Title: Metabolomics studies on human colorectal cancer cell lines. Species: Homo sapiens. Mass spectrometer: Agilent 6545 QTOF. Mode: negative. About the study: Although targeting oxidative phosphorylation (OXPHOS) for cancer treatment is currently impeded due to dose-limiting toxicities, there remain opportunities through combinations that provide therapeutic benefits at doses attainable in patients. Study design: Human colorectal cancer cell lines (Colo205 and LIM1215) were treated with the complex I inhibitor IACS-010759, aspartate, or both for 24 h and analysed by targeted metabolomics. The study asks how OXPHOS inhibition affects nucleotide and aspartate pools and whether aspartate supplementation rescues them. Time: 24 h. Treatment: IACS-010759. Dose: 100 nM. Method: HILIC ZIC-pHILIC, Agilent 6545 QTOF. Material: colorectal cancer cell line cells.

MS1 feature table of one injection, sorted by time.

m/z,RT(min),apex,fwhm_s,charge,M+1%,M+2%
440.861,18.71,4.2e3,31,-,-,-
136.985,18.71,2.3e3,18,-,-,-
235.990,18.71,2.2e3,20,-,-,-
334.916,18.72,3.7e3,48,-,-,-
236.987,18.73,7.1e3,22,1,18,-
562.897,18.73,3.1e3,12,-,-,-
155.011,18.73,2.6e3,9,-,-,-
87.009,18.74,4.7e3,22,-,-,-
163.025,18.74,4.1e3,18,-,-,-
237.006,18.74,3.5e3,22,-,-,-
163.040,18.74,2.3e3,16,-,-,-
462.932,18.77,2.3e3,18,-,-,-
154.995,18.78,5.3e3,20,-,-,-
403.017,18.78,4.1e3,16,-,-,-
339.924,18.79,2.3e3,20,-,-,-
87.021,18.80,2.5e3,16,-,-,-
402.993,18.82,7.3e3,18,1,18,-
444.996,18.82,2.2e3,9,-,-,-
241.012,18.89,2.6e3,18,-,-,-
609.009,18.90,2.7e3,17,-,-,-
231.004,18.90,2.5e3,97,-,-,-
565.047,18.91,1.1e4,19,1,23,9
603.986,18.92,2.2e3,15,-,-,-
271.999,18.95,4.2e3,20,-,-,-
587.027,18.95,3.5e3,20,-,-,-
272.018,18.95,2.6e3,17,-,-,-
239.159,18.96,2.2e3,4,-,-,-
394.998,18.97,2.8e3,35,-,-,-
560.900,18.98,5.8e3,16,-,-,-
294.923,18.99,5.3e3,35,-,-,-
416.840,18.99,2.3e3,53,-,-,-
194.939,19.01,3.0e3,60,-,-,-
440.864,19.01,2.3e3,20,-,-,-
120.053,19.04,4.8e3,36,-,-,-
362.050,19.04,4.2e3,20,-,-,-
100.986,19.04,3.5e3,51,-,-,-
238.996,19.04,2.7e3,37,-,-,-
1005.008,19.05,2.8e3,218,-,-,-
417.095,19.06,4.7e3,14,-,-,-
257.924,19.06,2.6e3,3,-,-,-
189.048,19.10,5.4e3,17,-,-,-
938.003,19.13,3.3e3,706,-,-,-
350.869,19.13,2.8e3,42,-,-,-
260.017,19.15,2.7e3,25,-,-,-
353.078,19.15,2.5e3,55,-,-,-
352.860,19.15,2.2e3,24,-,-,-
258.940,19.16,5.0e3,170,-,-,-
189.051,19.17,3.7e3,15,-,-,-
560.899,19.18,5.2e3,7,-,-,-
110.999,19.18,2.4e3,5,-,-,-
233.924,19.20,9.2e3,41,-,-,-
156.947,19.20,8.2e3,47,-,-,-
292.911,19.20,6.8e3,36,-,-,-
242.961,19.20,3.8e3,214,-,-,-
214.914,19.21,3.0e3,40,-,-,-
421.088,19.22,5.7e3,9,-,-,-
326.030,19.22,2.7e3,26,-,-,-
155.962,19.24,5.6e3,51,-,-,-
239.158,19.25,2.2e3,10,-,-,-
417.095,19.26,5.6e3,10,-,-,-
275.088,19.26,2.3e3,16,-,-,-
440.131,19.27,4.2e3,20,-,-,-
435.083,19.27,3.2e3,27,-,-,-
391.907,19.27,2.8e3,32,-,-,-
370.868,19.27,2.4e3,40,-,-,-
430.972,19.27,2.2e3,41,-,-,-
313.930,19.29,5.3e3,38,-,-,-
603.985,19.29,2.7e3,7,-,-,-
562.898,19.29,2.7e3,7,-,-,-
173.974,19.30,1.0e4,47,-,-,-
221.059,19.30,3.3e3,19,-,-,-
313.951,19.30,3.3e3,34,-,-,-
310.901,19.31,6.9e3,43,-,-,-
425.079,19.31,4.2e3,20,-,-,-
306.094,19.32,2.6e3,9,-,-,-
281.002,19.33,2.9e3,94,-,-,-
194.906,19.34,2.9e3,37,-,-,-
234.924,19.35,6.9e3,41,-,-,-
78.968,19.35,6.0e3,99,-,-,-
233.942,19.35,4.5e3,42,-,-,-
196.903,19.36,3.1e3,18,-,-,-
111.000,19.36,2.2e3,5,-,-,-
293.890,19.38,3.2e3,36,-,-,-
116.928,19.39,2.2e3,36,-,-,-
371.538,19.40,4.0e3,15,-,-,-
371.558,19.40,3.2e3,9,-,-,-
352.097,19.41,4.4e3,18,-,-,-
120.053,19.41,4.2e3,11,-,-,-
422.068,19.41,3.7e3,29,-,-,-
137.936,19.41,3.1e3,41,-,-,-
282.040,19.42,2.2e3,3,-,-,-
421.088,19.43,1.1e4,9,-,-,-
190.031,19.43,3.5e3,76,-,-,-
77.981,19.44,3.4e3,200,-,-,-
234.022,19.44,3.4e3,88,-,-,-
494.992,19.44,2.3e3,8,-,-,-
337.926,19.45,3.7e3,103,-,-,-
744.081,19.45,3.6e3,19,-,-,-
326.031,19.47,2.7e3,27,-,-,-
131.007,19.47,2.3e3,136,-,-,-
223.170,19.48,2.7e3,50,-,-,-
132.030,19.51,2.8e3,21,-,-,-
422.091,19.51,2.3e3,19,-,-,-
560.899,19.52,5.4e3,5,-,-,-
238.978,19.52,5.4e3,69,-,-,-
344.978,19.52,4.1e3,337,-,-,-
394.997,19.52,3.2e3,12,-,-,-
111.007,19.52,2.6e3,7,-,-,-
417.094,19.53,6.1e3,45,-,-,-
130.993,19.53,4.1e3,108,-,-,-
222.014,19.56,2.9e3,28,-,-,-
263.037,19.56,2.3e3,21,-,-,-
242.069,19.56,2.3e3,17,-,-,-
61.999,19.57,1.1e4,32,-,-,-
215.032,19.57,6.2e3,25,-,-,-
88.013,19.57,2.5e3,21,-,-,-
241.029,19.58,8.4e3,21,-,-,-
201.055,19.58,7.4e3,24,-,-,-
215.050,19.58,3.2e3,26,-,-,-
156.959,19.58,2.5e3,6,-,-,-
101.024,19.59,7.7e3,25,-,-,-
544.992,19.59,2.4e3,16,-,-,-
338.065,19.59,2.3e3,16,-,-,-
143.035,19.60,3.5e3,25,-,-,-
257.029,19.60,3.3e3,20,-,-,-
221.029,19.61,1.0e4,28,-,-,-
129.019,19.61,3.1e3,24,-,-,-
223.045,19.62,8.7e3,24,-,-,-
421.088,19.62,7.6e3,7,-,-,-
96.990,19.62,4.4e3,4,-,-,-
86.012,19.62,4.2e3,177,-,-,-
223.064,19.62,4.2e3,25,-,-,-
137.987,19.62,2.6e3,62,-,-,-
282.033,19.63,5.0e3,20,-,-,-
361.006,19.63,4.7e3,20,-,-,-
71.025,19.63,4.0e3,22,-,-,-
89.025,19.63,3.3e3,28,-,-,-
361.028,19.63,2.7e3,14,-,-,-
240.024,19.63,2.4e3,29,-,-,-
69.035,19.63,2.2e3,28,-,-,-
367.105,19.65,9.0e3,16,1,17,-
239.039,19.65,7.1e3,5,-,-,-
71.014,19.65,7.1e3,24,-,-,-
141.034,19.65,5.6e3,24,-,-,-
241.050,19.65,5.1e3,20,-,-,-
367.126,19.65,4.8e3,11,-,-,-
177.040,19.65,4.7e3,26,-,-,-
611.142,19.65,4.2e3,22,-,-,-
101.037,19.65,3.8e3,24,-,-,-
299.010,19.65,2.6e3,26,-,-,-
594.961,19.65,2.3e3,81,-,-,-
403.082,19.65,2.2e3,18,-,-,-
73.030,19.66,3.6e3,18,-,-,-
147.029,19.66,2.8e3,46,-,-,-
169.098,19.66,2.5e3,26,-,-,-
611.170,19.66,2.3e3,8,-,-,-
97.030,19.67,7.5e3,22,-,-,-
282.053,19.67,2.9e3,21,-,-,-
118.051,19.67,2.8e3,25,-,-,-
113.037,19.67,2.5e3,26,-,-,-
307.001,19.67,2.4e3,23,-,-,-
85.030,19.68,7.8e3,24,-,-,-
85.041,19.68,3.8e3,24,-,-,-
177.056,19.68,2.6e3,26,-,-,-
99.021,19.69,1.1e4,22,-,-,-
239.041,19.69,7.8e3,29,-,-,-
205.069,19.69,4.0e3,34,-,-,-
366.108,19.69,2.8e3,15,-,-,-
204.056,19.69,2.8e3,26,-,-,-
111.008,19.69,2.5e3,14,-,-,-
283.048,19.70,8.5e3,20,-,-,-
205.052,19.70,8.2e3,33,-,-,-
298.989,19.70,4.6e3,30,-,-,-
155.066,19.70,4.0e3,26,-,-,-
97.042,19.70,3.2e3,21,-,-,-
125.038,19.71,9.8e3,24,-,-,-
162.049,19.71,7.4e3,24,-,-,-
117.033,19.71,7.3e3,23,-,-,-
159.030,19.71,7.1e3,25,1,12,-
113.024,19.71,5.1e3,24,-,-,-
217.011,19.71,4.0e3,20,-,-,-
217.029,19.71,4.0e3,23,-,-,-
316.999,19.71,3.2e3,29,-,-,-
83.014,19.71,2.5e3,23,-,-,-
322.997,19.71,2.3e3,23,-,-,-
81.046,19.71,2.3e3,8,-,-,-
305.010,19.71,2.2e3,16,-,-,-
237.143,19.72,4.9e3,128,-,-,-
242.052,19.72,4.1e3,35,-,-,-
322.975,19.72,3.8e3,25,-,-,-
239.157,19.72,2.6e3,47,-,-,-
257.004,19.74,4.2e3,24,-,-,-
170.996,19.74,2.3e3,59,-,-,-
331.000,19.74,2.2e3,45,-,-,-
159.045,19.75,3.5e3,24,-,-,-
338.948,19.75,2.2e3,20,-,-,-
394.997,19.76,2.8e3,14,-,-,-
562.897,19.77,2.4e3,4,-,-,-
238.995,19.77,2.4e3,11,-,-,-
311.168,19.78,2.4e3,74,-,-,-
